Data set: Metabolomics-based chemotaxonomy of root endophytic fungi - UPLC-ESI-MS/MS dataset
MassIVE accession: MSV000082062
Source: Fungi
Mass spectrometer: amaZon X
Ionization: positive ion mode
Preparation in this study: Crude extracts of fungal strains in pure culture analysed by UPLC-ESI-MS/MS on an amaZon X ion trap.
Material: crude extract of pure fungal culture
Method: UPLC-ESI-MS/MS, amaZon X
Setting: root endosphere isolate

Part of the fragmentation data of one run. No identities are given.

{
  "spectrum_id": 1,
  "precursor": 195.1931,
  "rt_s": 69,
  "masses": [149.053, 152.084, 170.977, 137.928, 165.085, 133.115, 152.993, 176.085, 176.960, 175.083, 177.834, 134.989, 115.052, 180.895, 166.864, 118.145, 145.016],
  "heights": [1.00, 0.84, 0.74, 0.66, 0.58, 0.55, 0.48, 0.44, 0.39, 0.30, 0.28, 0.22, 0.19, 0.19, 0.17, 0.16, 0.13]
}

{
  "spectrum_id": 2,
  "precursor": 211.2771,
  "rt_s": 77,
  "masses": [145.115, 140.008, 151.084, 133.112, 147.022, 192.005, 197.834, 175.069, 181.053, 134.053, 153.083, 154.958, 191.001, 193.772, 209.209, 139.115, 140.991, 125.083],
  "heights": [1.00, 0.96, 0.92, 0.78, 0.74, 0.66, 0.66, 0.50, 0.39, 0.36, 0.36, 0.35, 0.28, 0.25, 0.23, 0.23, 0.19, 0.17]
}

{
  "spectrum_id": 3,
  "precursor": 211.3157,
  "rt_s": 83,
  "masses": [192.044, 175.068, 191.026, 181.098, 193.075, 111.115, 107.085, 147.084, 136.928, 122.897, 132.998, 133.151, 125.051, 151.073, 142.020, 169.114, 163.048],
  "heights": [1.00, 0.59, 0.41, 0.39, 0.26, 0.26, 0.22, 0.17, 0.16, 0.15, 0.10, 0.10, 0.10, 0.08, 0.07, 0.05, 0.03]
}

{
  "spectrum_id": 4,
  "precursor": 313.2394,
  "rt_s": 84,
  "masses": [294.223, 257.146, 269.782, 295.178, 297.082, 237.228, 135.159, 201.229, 223.084, 293.207, 296.826, 267.110, 173.174, 283.766, 249.842, 123.118, 293.016, 255.191],
  "heights": [1.00, 0.93, 0.84, 0.83, 0.72, 0.65, 0.59, 0.57, 0.56, 0.56, 0.54, 0.53, 0.51, 0.49, 0.44, 0.43, 0.42, 0.39]
}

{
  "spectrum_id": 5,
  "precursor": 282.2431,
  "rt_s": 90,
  "masses": [247.215, 265.221, 149.175, 245.157, 135.132, 248.228, 263.175, 237.000, 264.306, 121.162, 226.123, 177.143, 125.117, 137.104, 165.111, 153.120, 111.119, 139.122],
  "heights": [1.00, 0.90, 0.32, 0.29, 0.24, 0.22, 0.18, 0.18, 0.16, 0.15, 0.15, 0.14, 0.14, 0.13, 0.12, 0.11, 0.09, 0.09]
}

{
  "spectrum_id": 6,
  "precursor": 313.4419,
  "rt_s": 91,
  "masses": [295.158, 297.128, 296.328, 257.062, 250.005, 229.084, 235.172, 276.965, 253.054, 294.183, 239.161, 124.960, 145.121, 278.129, 283.834, 231.188, 213.866, 250.991],
  "heights": [1.00, 0.68, 0.66, 0.50, 0.49, 0.47, 0.44, 0.42, 0.39, 0.37, 0.35, 0.35, 0.35, 0.30, 0.27, 0.27, 0.26, 0.25]
}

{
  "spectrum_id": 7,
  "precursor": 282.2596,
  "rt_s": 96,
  "masses": [247.184, 265.238, 263.236, 226.047, 163.135, 135.170, 237.074, 139.128, 121.132, 195.167, 149.076, 111.058, 245.231, 191.152, 128.138, 134.154, 137.079, 170.064],
  "heights": [1.00, 1.00, 0.50, 0.45, 0.29, 0.24, 0.18, 0.17, 0.16, 0.14, 0.14, 0.14, 0.14, 0.13, 0.13, 0.13, 0.13, 0.13]
}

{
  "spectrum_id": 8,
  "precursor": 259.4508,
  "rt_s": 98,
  "masses": [173.988, 239.852, 240.169, 243.252, 223.154, 206.053, 241.091, 129.116, 215.834, 174.204, 216.150, 157.022, 241.254, 235.791, 147.103, 149.146, 208.084, 244.146],
  "heights": [1.00, 0.26, 0.24, 0.23, 0.23, 0.22, 0.22, 0.21, 0.17, 0.17, 0.16, 0.14, 0.13, 0.13, 0.12, 0.09, 0.08, 0.08]
}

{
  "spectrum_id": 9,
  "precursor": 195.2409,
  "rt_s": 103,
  "masses": [149.117, 175.087, 137.053, 118.112, 175.890, 174.834, 131.146, 176.905, 119.082, 122.115, 145.048, 184.897, 147.079],
  "heights": [1.00, 0.91, 0.51, 0.39, 0.38, 0.35, 0.35, 0.17, 0.15, 0.12, 0.10, 0.09, 0.08]
}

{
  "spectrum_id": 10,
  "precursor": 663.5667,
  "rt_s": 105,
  "masses": [607.315, 551.330, 552.261, 495.304, 608.345, 496.217, 552.014, 551.577, 497.276, 645.004, 617.671, 616.683, 607.767, 599.930, 646.712, 615.604, 619.164, 602.021],
  "heights": [1.00, 0.78, 0.33, 0.26, 0.22, 0.14, 0.12, 0.08, 0.07, 0.07, 0.07, 0.06, 0.06, 0.05, 0.05, 0.04, 0.04, 0.04]
}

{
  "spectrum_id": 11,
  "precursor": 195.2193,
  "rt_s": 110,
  "masses": [176.119, 118.029, 167.022, 165.101, 152.966, 100.025, 175.897, 159.147, 189.147, 174.991, 151.959, 178.023, 163.020, 144.865],
  "heights": [1.00, 0.99, 0.88, 0.75, 0.69, 0.46, 0.46, 0.45, 0.40, 0.37, 0.33, 0.33, 0.28, 0.26]
}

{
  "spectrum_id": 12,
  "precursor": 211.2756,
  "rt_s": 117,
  "masses": [191.912, 167.201, 169.211, 192.129, 123.053, 193.113, 163.959, 133.084, 151.022, 191.021, 141.085, 105.084, 148.177, 106.959, 160.959, 169.021, 103.102, 152.897],
  "heights": [1.00, 0.80, 0.51, 0.44, 0.37, 0.25, 0.24, 0.24, 0.24, 0.24, 0.21, 0.19, 0.16, 0.15, 0.14, 0.14, 0.13, 0.13]
}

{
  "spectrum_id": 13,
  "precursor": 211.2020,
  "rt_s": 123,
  "masses": [191.973, 141.105, 175.017, 193.088, 133.097, 123.153, 157.022, 191.022, 153.134, 183.085, 137.021, 129.021, 165.084, 125.116, 145.053, 208.896, 149.114, 155.080],
  "heights": [1.00, 0.92, 0.88, 0.67, 0.49, 0.44, 0.42, 0.41, 0.35, 0.33, 0.29, 0.27, 0.25, 0.23, 0.23, 0.23, 0.11, 0.05]
}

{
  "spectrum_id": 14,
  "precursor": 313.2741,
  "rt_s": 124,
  "masses": [257.190, 268.156, 249.965, 149.091, 239.115, 293.330, 267.240, 277.139, 294.220, 275.711, 218.968, 295.161, 253.211, 183.114, 272.776, 237.270, 297.159, 263.264],
  "heights": [1.00, 0.77, 0.55, 0.54, 0.45, 0.42, 0.41, 0.39, 0.39, 0.37, 0.37, 0.36, 0.32, 0.32, 0.30, 0.30, 0.29, 0.24]
}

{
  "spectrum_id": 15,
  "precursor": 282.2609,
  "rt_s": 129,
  "masses": [247.244, 265.229, 245.167, 263.114, 237.074, 226.116, 266.180, 248.232, 177.149, 151.174, 165.098, 191.179, 246.152, 205.072, 163.090, 220.116, 167.119, 135.093],
  "heights": [1.00, 0.71, 0.35, 0.25, 0.22, 0.21, 0.18, 0.18, 0.18, 0.17, 0.16, 0.13, 0.12, 0.11, 0.11, 0.11, 0.11, 0.10]
}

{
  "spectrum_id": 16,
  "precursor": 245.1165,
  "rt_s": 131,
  "masses": [120.140, 217.192, 227.088, 144.102, 200.083, 225.019, 203.908, 225.278, 215.110, 165.028, 221.942, 223.897, 201.978, 187.928, 189.115, 187.157, 165.203, 209.085],
  "heights": [1.00, 0.83, 0.79, 0.75, 0.68, 0.65, 0.64, 0.59, 0.57, 0.55, 0.48, 0.48, 0.42, 0.41, 0.39, 0.33, 0.32, 0.29]
}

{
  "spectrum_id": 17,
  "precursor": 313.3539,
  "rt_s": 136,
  "masses": [253.015, 269.788, 267.992, 297.128, 250.954, 294.227, 296.293, 257.270, 147.096, 109.116, 295.178, 213.959, 203.108, 293.998, 267.179, 280.273, 239.078, 211.031],
  "heights": [1.00, 0.99, 0.79, 0.70, 0.66, 0.58, 0.58, 0.53, 0.51, 0.49, 0.49, 0.47, 0.47, 0.45, 0.43, 0.42, 0.41, 0.40]
}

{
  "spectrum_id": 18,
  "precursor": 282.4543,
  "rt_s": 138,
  "masses": [247.200, 265.196, 225.983, 135.136, 191.210, 266.151, 163.103, 177.203, 121.106, 248.289, 263.142, 237.015, 265.323, 149.069, 125.119, 195.152, 181.138, 167.189],
  "heights": [1.00, 0.95, 0.27, 0.26, 0.23, 0.22, 0.19, 0.18, 0.17, 0.17, 0.15, 0.14, 0.13, 0.11, 0.11, 0.10, 0.10, 0.09]
}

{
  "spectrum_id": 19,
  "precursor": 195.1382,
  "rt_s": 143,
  "masses": [133.959, 176.834, 137.147, 175.118, 174.928, 120.051, 117.090, 165.141, 187.143],
  "heights": [1.00, 0.98, 0.98, 0.91, 0.37, 0.36, 0.19, 0.10, 0.07]
}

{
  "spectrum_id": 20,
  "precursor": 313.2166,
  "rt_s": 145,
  "masses": [269.166, 295.196, 269.891, 293.163, 221.159, 296.361, 109.079, 297.108, 279.281, 225.056, 304.845, 169.178, 307.272, 226.053, 219.151, 201.091, 239.067, 267.881],
  "heights": [1.00, 0.82, 0.81, 0.75, 0.74, 0.74, 0.74, 0.66, 0.65, 0.63, 0.61, 0.57, 0.56, 0.56, 0.54, 0.52, 0.48, 0.46]
}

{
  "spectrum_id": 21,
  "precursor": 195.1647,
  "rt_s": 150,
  "masses": [176.897, 173.866, 165.075, 175.052, 166.146, 172.960, 116.903, 149.078, 176.007, 118.159, 149.893],
  "heights": [1.00, 0.77, 0.76, 0.32, 0.31, 0.31, 0.25, 0.24, 0.23, 0.10, 0.10]
}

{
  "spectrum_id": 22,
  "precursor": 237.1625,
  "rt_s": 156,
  "masses": [118.066, 195.011, 177.070, 149.973, 108.037, 217.091],
  "heights": [1.00, 0.19, 0.11, 0.06, 0.05, 0.04]
}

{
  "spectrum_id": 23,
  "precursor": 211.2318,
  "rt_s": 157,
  "masses": [192.092, 192.971, 151.049, 167.060, 161.116, 133.022, 190.930, 163.102, 123.084, 192.173, 169.084, 117.115, 191.231, 138.082, 197.091, 141.051, 174.991, 184.145],
  "heights": [1.00, 0.90, 0.77, 0.65, 0.24, 0.24, 0.22, 0.18, 0.18, 0.18, 0.16, 0.15, 0.12, 0.10, 0.10, 0.09, 0.09, 0.07]
}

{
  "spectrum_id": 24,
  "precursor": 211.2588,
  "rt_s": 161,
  "masses": [191.910, 153.026, 149.116, 190.968, 193.039, 121.073, 117.022, 128.991, 175.084, 141.022, 105.043, 193.833, 169.084, 150.991, 111.084, 103.116, 194.242, 183.115],
  "heights": [1.00, 0.80, 0.40, 0.39, 0.35, 0.31, 0.25, 0.24, 0.23, 0.22, 0.19, 0.18, 0.16, 0.15, 0.13, 0.11, 0.10, 0.08]
}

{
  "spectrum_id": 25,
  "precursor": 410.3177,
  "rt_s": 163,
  "masses": [283.119, 190.078, 393.190, 162.087, 284.108, 134.134, 392.329, 391.356, 289.141, 135.105, 389.720, 161.905, 285.187, 349.928, 175.111, 381.241, 288.164, 296.060],
  "heights": [1.00, 0.68, 0.31, 0.26, 0.25, 0.21, 0.20, 0.16, 0.15, 0.14, 0.14, 0.14, 0.12, 0.12, 0.12, 0.11, 0.11, 0.10]
}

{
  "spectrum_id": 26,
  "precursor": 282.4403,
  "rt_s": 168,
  "masses": [247.258, 265.236, 263.184, 149.138, 248.275, 163.137, 245.196, 111.076, 139.068, 226.008, 264.072, 181.161, 109.130, 266.318, 121.125, 155.032, 167.070, 219.159],
  "heights": [1.00, 0.86, 0.30, 0.26, 0.21, 0.14, 0.13, 0.11, 0.10, 0.09, 0.09, 0.09, 0.08, 0.08, 0.08, 0.07, 0.07, 0.07]
}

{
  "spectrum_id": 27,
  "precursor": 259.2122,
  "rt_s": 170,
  "masses": [173.975, 241.886, 239.269, 217.067, 129.014, 213.183, 103.130, 241.193, 186.992, 237.272, 240.115, 235.896, 200.170, 147.141, 124.964, 144.115, 233.834, 238.803],
  "heights": [1.00, 0.82, 0.44, 0.37, 0.35, 0.32, 0.31, 0.29, 0.27, 0.25, 0.22, 0.21, 0.20, 0.19, 0.19, 0.19, 0.16, 0.14]
}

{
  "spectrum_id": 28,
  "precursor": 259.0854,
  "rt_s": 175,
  "masses": [173.976, 187.035, 214.947, 241.080, 239.117, 235.776, 158.959, 197.053, 239.897, 229.987, 231.077, 231.281, 240.105, 144.035, 127.991, 185.074, 213.008, 200.222],
  "heights": [1.00, 0.46, 0.37, 0.34, 0.32, 0.29, 0.24, 0.22, 0.21, 0.21, 0.20, 0.19, 0.15, 0.15, 0.15, 0.14, 0.13, 0.12]
}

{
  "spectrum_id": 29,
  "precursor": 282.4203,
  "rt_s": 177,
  "masses": [265.200, 247.223, 263.172, 149.147, 163.161, 237.020, 135.114, 226.030, 156.168, 177.186, 121.105, 153.091, 266.209, 248.230, 137.100, 225.015, 165.149, 221.073],
  "heights": [1.00, 0.94, 0.40, 0.23, 0.18, 0.16, 0.14, 0.13, 0.13, 0.11, 0.10, 0.09, 0.09, 0.09, 0.07, 0.07, 0.07, 0.07]
}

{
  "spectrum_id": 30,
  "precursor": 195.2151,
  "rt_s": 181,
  "masses": [174.983, 177.131, 179.144, 170.859, 175.991, 125.116, 118.084, 192.960, 165.176, 134.928, 119.073, 175.136, 116.896, 167.142, 151.050],
  "heights": [1.00, 0.79, 0.75, 0.56, 0.54, 0.43, 0.35, 0.28, 0.26, 0.26, 0.15, 0.13, 0.10, 0.06, 0.04]
}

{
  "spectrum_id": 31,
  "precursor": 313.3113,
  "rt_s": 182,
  "masses": [297.123, 294.978, 296.200, 267.086, 269.295, 268.025, 285.179, 123.119, 293.802, 125.077, 268.255, 172.178, 294.271, 295.156, 289.940, 272.739, 131.022, 283.054],
  "heights": [1.00, 0.93, 0.71, 0.64, 0.59, 0.53, 0.50, 0.50, 0.50, 0.49, 0.46, 0.45, 0.45, 0.43, 0.41, 0.39, 0.38, 0.37]
}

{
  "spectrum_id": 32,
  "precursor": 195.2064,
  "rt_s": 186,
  "masses": [176.985, 117.124, 175.053, 149.959, 161.020, 162.021, 151.922],
  "heights": [1.00, 0.99, 0.83, 0.80, 0.18, 0.15, 0.10]
}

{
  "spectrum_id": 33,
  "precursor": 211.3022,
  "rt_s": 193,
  "masses": [191.838, 107.147, 133.110, 152.997, 193.116, 185.897, 176.084, 193.889, 145.022, 163.053, 183.085, 112.096, 147.178, 179.022, 155.080, 166.991, 137.084, 192.101],
  "heights": [1.00, 0.50, 0.43, 0.42, 0.40, 0.34, 0.30, 0.23, 0.21, 0.19, 0.19, 0.17, 0.15, 0.14, 0.11, 0.10, 0.10, 0.08]
}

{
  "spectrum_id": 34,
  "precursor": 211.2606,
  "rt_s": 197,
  "masses": [193.130, 192.026, 141.006, 135.147, 119.077, 192.935, 176.928, 191.134, 195.177, 150.989, 133.146, 113.080, 112.050],
  "heights": [1.00, 0.67, 0.57, 0.42, 0.34, 0.33, 0.30, 0.25, 0.22, 0.09, 0.09, 0.04, 0.04]
}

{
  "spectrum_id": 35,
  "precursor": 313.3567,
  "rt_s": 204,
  "masses": [297.132, 251.851, 273.336, 123.111, 237.217, 109.138, 303.323, 295.206, 253.016, 249.921, 268.119, 277.025, 285.981, 251.116, 157.053, 172.053, 153.139, 284.075],
  "heights": [1.00, 0.51, 0.48, 0.43, 0.43, 0.42, 0.42, 0.41, 0.35, 0.35, 0.33, 0.31, 0.31, 0.30, 0.25, 0.24, 0.24, 0.24]
}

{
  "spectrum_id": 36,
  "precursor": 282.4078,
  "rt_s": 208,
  "masses": [247.221, 265.171, 226.131, 135.155, 245.175, 237.016, 191.202, 149.141, 263.148, 184.230, 177.022, 163.191, 121.077, 223.076, 151.114, 107.105, 122.158, 181.070],
  "heights": [1.00, 0.65, 0.27, 0.24, 0.22, 0.21, 0.21, 0.19, 0.17, 0.15, 0.14, 0.13, 0.11, 0.10, 0.10, 0.09, 0.08, 0.08]
}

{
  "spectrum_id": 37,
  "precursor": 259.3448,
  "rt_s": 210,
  "masses": [174.005, 241.112, 242.019, 129.042, 145.140, 155.914, 212.991, 235.879, 240.181, 183.022, 239.205, 125.079, 173.148, 157.116, 232.021, 118.111, 237.054, 207.099],
  "heights": [1.00, 0.32, 0.24, 0.23, 0.22, 0.22, 0.21, 0.21, 0.19, 0.19, 0.18, 0.17, 0.15, 0.15, 0.14, 0.13, 0.12, 0.12]
}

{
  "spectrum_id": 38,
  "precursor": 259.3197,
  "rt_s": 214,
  "masses": [173.995, 129.084, 239.814, 187.039, 235.866, 240.147, 237.054, 209.210, 220.209, 184.178, 241.838, 229.205, 147.022, 143.182, 239.057, 197.816, 221.146, 231.986],
  "heights": [1.00, 0.42, 0.26, 0.20, 0.20, 0.15, 0.14, 0.14, 0.14, 0.13, 0.12, 0.12, 0.12, 0.12, 0.11, 0.10, 0.09, 0.07]
}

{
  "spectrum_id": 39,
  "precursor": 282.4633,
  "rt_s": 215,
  "masses": [247.222, 265.242, 263.254, 226.075, 149.116, 163.196, 177.123, 121.157, 212.182, 133.128, 248.272, 191.174, 151.165, 266.227, 195.030, 165.106, 145.084, 135.167],
  "heights": [1.00, 0.65, 0.24, 0.19, 0.18, 0.18, 0.12, 0.09, 0.09, 0.09, 0.08, 0.08, 0.08, 0.08, 0.07, 0.07, 0.06, 0.06]
}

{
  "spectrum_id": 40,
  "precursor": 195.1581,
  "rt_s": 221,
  "masses": [176.803, 171.991, 165.079, 152.928, 161.053, 175.123, 132.960, 166.146, 170.892, 175.948, 133.156],
  "heights": [1.00, 0.80, 0.71, 0.47, 0.44, 0.35, 0.33, 0.25, 0.11, 0.06, 0.05]
}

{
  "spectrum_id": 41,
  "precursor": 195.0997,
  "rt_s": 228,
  "masses": [192.899, 135.116, 117.865, 184.959, 164.021, 175.177, 181.834, 176.895, 175.986],
  "heights": [1.00, 0.70, 0.34, 0.26, 0.25, 0.22, 0.21, 0.18, 0.10]
}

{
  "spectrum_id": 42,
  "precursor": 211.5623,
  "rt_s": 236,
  "masses": [193.019, 152.994, 210.053, 144.959, 161.115, 122.957, 174.960, 192.058, 123.157, 156.053, 135.020, 191.802, 138.927],
  "heights": [1.00, 0.69, 0.55, 0.39, 0.33, 0.23, 0.22, 0.14, 0.13, 0.12, 0.10, 0.09, 0.09]
}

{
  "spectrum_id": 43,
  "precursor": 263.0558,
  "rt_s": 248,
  "masses": [245.024, 233.985, 157.947, 203.946, 217.932, 175.982, 235.130, 246.015, 234.955, 216.964, 233.069, 161.976, 199.114, 189.870, 147.087, 243.002, 181.103, 248.082],
  "heights": [1.00, 0.73, 0.54, 0.35, 0.34, 0.26, 0.22, 0.18, 0.18, 0.18, 0.17, 0.15, 0.15, 0.15, 0.13, 0.13, 0.11, 0.11]
}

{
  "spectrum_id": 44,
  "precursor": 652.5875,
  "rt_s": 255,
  "masses": [440.212, 244.091, 441.187, 245.079, 409.125, 409.403, 381.209, 371.957, 636.202, 506.261, 597.777, 439.480, 512.792, 642.122, 296.116, 633.887, 227.061, 245.304],
  "heights": [1.00, 0.90, 0.29, 0.09, 0.08, 0.07, 0.06, 0.06, 0.05, 0.04, 0.04, 0.04, 0.04, 0.03, 0.03, 0.03, 0.03, 0.03]
}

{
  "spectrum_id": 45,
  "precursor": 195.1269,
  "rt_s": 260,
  "masses": [165.011, 175.029, 176.982, 175.941, 177.866, 167.990, 148.116, 152.020, 148.984, 165.193],
  "heights": [1.00, 0.81, 0.64, 0.48, 0.43, 0.25, 0.24, 0.22, 0.20, 0.16]
}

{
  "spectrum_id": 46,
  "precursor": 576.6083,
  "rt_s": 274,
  "masses": [461.251, 326.204, 251.098, 211.087, 462.286, 183.164, 439.252, 327.183, 433.219, 252.169, 223.110, 184.151, 529.578, 392.118, 528.935, 544.697, 328.226, 211.995],
  "heights": [1.00, 0.65, 0.42, 0.31, 0.18, 0.17, 0.14, 0.12, 0.06, 0.06, 0.05, 0.04, 0.04, 0.04, 0.04, 0.03, 0.03, 0.03]
}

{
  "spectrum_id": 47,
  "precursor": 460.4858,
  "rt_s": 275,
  "masses": [443.199, 415.206, 444.165, 251.108, 425.149, 392.275, 416.279, 433.286, 441.715, 249.081, 205.069, 263.101, 442.425, 441.210, 443.676, 248.278, 371.222, 264.170],
  "heights": [1.00, 0.53, 0.19, 0.18, 0.17, 0.16, 0.12, 0.09, 0.07, 0.07, 0.07, 0.06, 0.06, 0.05, 0.05, 0.05, 0.05, 0.04]
}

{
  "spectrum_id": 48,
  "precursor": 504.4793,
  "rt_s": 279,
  "masses": [487.187, 459.236, 488.188, 460.237, 205.046, 469.189, 468.884, 461.220, 249.081, 177.088, 458.877, 355.140, 415.192, 283.228],
  "heights": [1.00, 0.76, 0.20, 0.15, 0.12, 0.10, 0.07, 0.06, 0.06, 0.05, 0.04, 0.04, 0.03, 0.03]
}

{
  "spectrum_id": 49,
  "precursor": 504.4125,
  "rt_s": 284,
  "masses": [487.170, 459.232, 460.237, 488.199, 469.156, 205.137, 477.736, 485.926, 371.250, 229.165, 177.190, 467.832, 487.449, 497.055, 311.274, 415.198, 451.013, 485.159],
  "heights": [1.00, 0.67, 0.21, 0.20, 0.18, 0.12, 0.11, 0.09, 0.08, 0.07, 0.07, 0.07, 0.07, 0.07, 0.07, 0.07, 0.06, 0.06]
}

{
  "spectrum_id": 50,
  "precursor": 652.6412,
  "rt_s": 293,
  "masses": [635.275, 440.214, 590.750, 636.215, 634.951, 589.925, 565.085, 621.018, 605.692, 265.178, 630.211, 592.324, 515.918, 634.173, 618.128, 498.991, 624.148, 607.785],
  "heights": [1.00, 0.36, 0.32, 0.26, 0.25, 0.21, 0.20, 0.17, 0.16, 0.16, 0.15, 0.14, 0.14, 0.13, 0.13, 0.12, 0.12, 0.12]
}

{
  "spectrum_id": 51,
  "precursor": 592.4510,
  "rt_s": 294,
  "masses": [575.201, 547.273, 548.230, 205.062, 576.190, 557.186, 177.051, 459.301, 353.190, 503.271, 249.113, 265.138, 221.173, 309.134, 441.242, 549.249, 531.189, 546.881],
  "heights": [1.00, 0.78, 0.18, 0.15, 0.14, 0.10, 0.07, 0.07, 0.06, 0.06, 0.06, 0.05, 0.04, 0.04, 0.04, 0.03, 0.03, 0.03]
}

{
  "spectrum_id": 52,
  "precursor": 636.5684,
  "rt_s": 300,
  "masses": [619.244, 591.267, 205.122, 620.187, 592.255, 601.168, 249.055, 353.141, 547.240, 503.169, 309.136, 441.192, 221.048, 292.804, 265.084, 503.473, 267.066],
  "heights": [1.00, 0.72, 0.20, 0.18, 0.15, 0.10, 0.09, 0.09, 0.07, 0.06, 0.06, 0.04, 0.04, 0.03, 0.03, 0.03, 0.03]
}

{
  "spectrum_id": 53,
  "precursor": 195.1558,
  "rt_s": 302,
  "masses": [133.063, 192.897, 150.928, 118.084, 134.084, 177.041, 117.053, 174.871, 175.928, 169.896, 134.988, 175.048, 135.830],
  "heights": [1.00, 0.98, 0.76, 0.69, 0.60, 0.51, 0.42, 0.30, 0.22, 0.18, 0.16, 0.14, 0.09]
}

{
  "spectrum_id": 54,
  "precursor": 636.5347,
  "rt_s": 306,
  "masses": [376.151, 619.253, 591.255, 233.069, 521.193, 377.141, 261.094, 620.175, 493.170, 592.302, 617.083, 205.072, 618.164, 589.987, 408.154, 590.745, 589.022, 589.618],
  "heights": [1.00, 0.71, 0.53, 0.36, 0.29, 0.21, 0.20, 0.15, 0.13, 0.12, 0.10, 0.08, 0.08, 0.08, 0.08, 0.07, 0.07, 0.07]
}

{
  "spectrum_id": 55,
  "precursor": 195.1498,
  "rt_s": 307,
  "masses": [175.108, 131.084, 176.046, 165.212, 151.115, 148.021, 124.084, 185.116, 165.003, 132.079, 167.112],
  "heights": [1.00, 0.63, 0.60, 0.50, 0.44, 0.42, 0.37, 0.25, 0.11, 0.11, 0.07]
}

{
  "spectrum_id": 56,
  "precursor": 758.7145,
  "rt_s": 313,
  "masses": [588.202, 344.174, 589.236, 345.204, 590.232],
  "heights": [1.00, 0.32, 0.26, 0.07, 0.03]
}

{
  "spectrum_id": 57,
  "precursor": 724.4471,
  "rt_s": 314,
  "masses": [707.350, 679.326, 480.211, 609.177, 722.454, 680.323, 708.273, 309.184, 576.329, 704.776, 678.571, 689.012, 205.155, 365.264, 610.354, 705.388, 706.042, 397.236],
  "heights": [1.00, 0.70, 0.35, 0.25, 0.24, 0.18, 0.18, 0.14, 0.14, 0.12, 0.12, 0.11, 0.11, 0.10, 0.10, 0.10, 0.09, 0.09]
}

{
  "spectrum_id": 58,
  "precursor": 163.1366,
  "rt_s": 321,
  "masses": [119.082, 105.113, 107.100, 133.053],
  "heights": [1.00, 0.16, 0.10, 0.10]
}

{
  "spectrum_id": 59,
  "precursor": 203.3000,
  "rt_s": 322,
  "masses": [154.988, 175.176, 133.128, 144.094, 147.081, 119.159, 160.967, 161.133, 105.101, 178.893, 185.903, 107.092, 155.971, 123.123, 200.906, 145.115, 174.209, 187.084],
  "heights": [1.00, 0.79, 0.69, 0.43, 0.37, 0.33, 0.30, 0.25, 0.24, 0.24, 0.22, 0.10, 0.09, 0.09, 0.08, 0.08, 0.07, 0.07]
}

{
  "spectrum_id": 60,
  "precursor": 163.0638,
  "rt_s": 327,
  "masses": [144.014, 119.138, 143.022, 116.841, 118.968, 105.137, 117.149, 135.114, 137.864, 160.896],
  "heights": [1.00, 0.83, 0.59, 0.52, 0.42, 0.32, 0.25, 0.16, 0.13, 0.13]
}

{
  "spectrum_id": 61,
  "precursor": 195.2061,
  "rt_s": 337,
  "masses": [152.022, 117.084, 178.022, 175.866, 166.145, 153.864, 171.896, 169.991, 165.048],
  "heights": [1.00, 0.63, 0.63, 0.53, 0.36, 0.31, 0.26, 0.15, 0.13]
}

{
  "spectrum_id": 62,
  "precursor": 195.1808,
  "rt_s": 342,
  "masses": [125.021, 175.990, 133.990, 117.085, 118.143, 174.959, 170.021, 135.115],
  "heights": [1.00, 0.83, 0.75, 0.44, 0.43, 0.36, 0.27, 0.25]
}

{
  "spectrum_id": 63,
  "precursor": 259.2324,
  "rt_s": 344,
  "masses": [173.993, 241.070, 240.067, 239.025, 199.086, 217.022, 144.064, 100.084, 229.137, 146.928, 242.140, 197.084, 132.115, 219.037, 174.990, 226.995, 244.022, 226.022],
  "heights": [1.00, 0.19, 0.15, 0.13, 0.11, 0.08, 0.07, 0.07, 0.07, 0.06, 0.06, 0.06, 0.06, 0.06, 0.06, 0.06, 0.06, 0.05]
}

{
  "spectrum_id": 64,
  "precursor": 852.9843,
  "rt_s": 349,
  "masses": [706.418, 707.397, 398.327, 708.390, 399.323],
  "heights": [1.00, 0.42, 0.22, 0.13, 0.06]
}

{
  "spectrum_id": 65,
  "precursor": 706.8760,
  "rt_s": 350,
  "masses": [560.380, 561.345, 398.329, 399.355, 562.343, 380.350, 560.649],
  "heights": [1.00, 0.34, 0.32, 0.10, 0.09, 0.06, 0.03]
}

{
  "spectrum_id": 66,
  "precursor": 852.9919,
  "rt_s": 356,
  "masses": [706.419, 707.424, 398.310, 708.402, 399.307, 706.750],
  "heights": [1.00, 0.45, 0.20, 0.11, 0.05, 0.04]
}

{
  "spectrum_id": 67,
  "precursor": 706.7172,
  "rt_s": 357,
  "masses": [560.336, 561.339, 398.351, 399.298, 562.442, 380.283],
  "heights": [1.00, 0.38, 0.36, 0.09, 0.06, 0.04]
}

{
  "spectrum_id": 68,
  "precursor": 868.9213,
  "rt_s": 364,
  "masses": [722.427, 706.409, 707.438, 723.482, 398.244, 399.320, 449.845, 829.741, 849.997, 724.417, 848.773, 711.657, 562.000, 776.867, 837.241, 686.866, 674.037, 398.442],
  "heights": [1.00, 0.99, 0.59, 0.40, 0.30, 0.27, 0.20, 0.18, 0.18, 0.18, 0.17, 0.17, 0.17, 0.16, 0.16, 0.16, 0.15, 0.15]
}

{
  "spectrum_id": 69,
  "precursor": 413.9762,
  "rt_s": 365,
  "masses": [394.144, 396.165, 380.142, 382.137, 364.117, 352.072, 395.111, 354.101, 412.298, 362.135, 334.112, 383.173, 397.249, 352.955, 398.168, 365.182, 336.097, 337.114],
  "heights": [1.00, 0.88, 0.55, 0.53, 0.49, 0.36, 0.36, 0.23, 0.22, 0.19, 0.19, 0.17, 0.17, 0.16, 0.15, 0.15, 0.14, 0.12]
}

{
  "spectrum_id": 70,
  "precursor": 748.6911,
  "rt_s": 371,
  "masses": [588.362, 560.369, 688.406, 589.355, 398.333, 602.363, 561.337, 426.351, 689.374, 427.310, 380.347, 399.293, 690.333, 562.340, 590.422, 700.895, 440.274, 543.444],
  "heights": [1.00, 0.70, 0.62, 0.36, 0.27, 0.23, 0.22, 0.19, 0.19, 0.11, 0.08, 0.06, 0.06, 0.06, 0.06, 0.05, 0.04, 0.03]
}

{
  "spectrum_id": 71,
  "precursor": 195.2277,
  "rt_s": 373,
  "masses": [165.116, 118.016, 133.107, 177.115, 175.794, 115.144, 154.882, 135.074, 118.957, 148.115, 116.915, 152.084, 150.021, 131.892, 120.050],
  "heights": [1.00, 0.87, 0.56, 0.51, 0.40, 0.40, 0.38, 0.36, 0.36, 0.32, 0.32, 0.27, 0.16, 0.08, 0.05]
}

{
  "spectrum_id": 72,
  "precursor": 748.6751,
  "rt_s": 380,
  "masses": [588.323, 560.319, 688.379, 398.373, 703.078, 701.995, 426.365, 729.768, 602.365, 561.354, 650.573, 702.607, 700.932, 647.838, 729.505, 712.854, 589.332, 706.133],
  "heights": [1.00, 0.69, 0.64, 0.55, 0.51, 0.47, 0.44, 0.42, 0.40, 0.38, 0.36, 0.35, 0.31, 0.29, 0.28, 0.28, 0.28, 0.23]
}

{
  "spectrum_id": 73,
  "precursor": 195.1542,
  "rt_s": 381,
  "masses": [170.959, 175.036, 134.990, 175.906, 137.084, 165.084, 177.045, 176.871, 150.053, 148.083, 166.896, 169.833],
  "heights": [1.00, 0.62, 0.58, 0.39, 0.33, 0.28, 0.28, 0.20, 0.19, 0.18, 0.17, 0.10]
}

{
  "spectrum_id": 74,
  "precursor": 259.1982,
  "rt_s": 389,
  "masses": [173.940, 199.089, 241.092, 239.904, 213.036, 240.268, 230.215, 125.162, 133.051, 215.136, 245.178, 238.085, 222.090, 244.165, 227.116, 203.209, 201.104, 240.784],
  "heights": [1.00, 0.71, 0.41, 0.28, 0.25, 0.21, 0.14, 0.14, 0.13, 0.13, 0.09, 0.08, 0.07, 0.07, 0.07, 0.07, 0.07, 0.06]
}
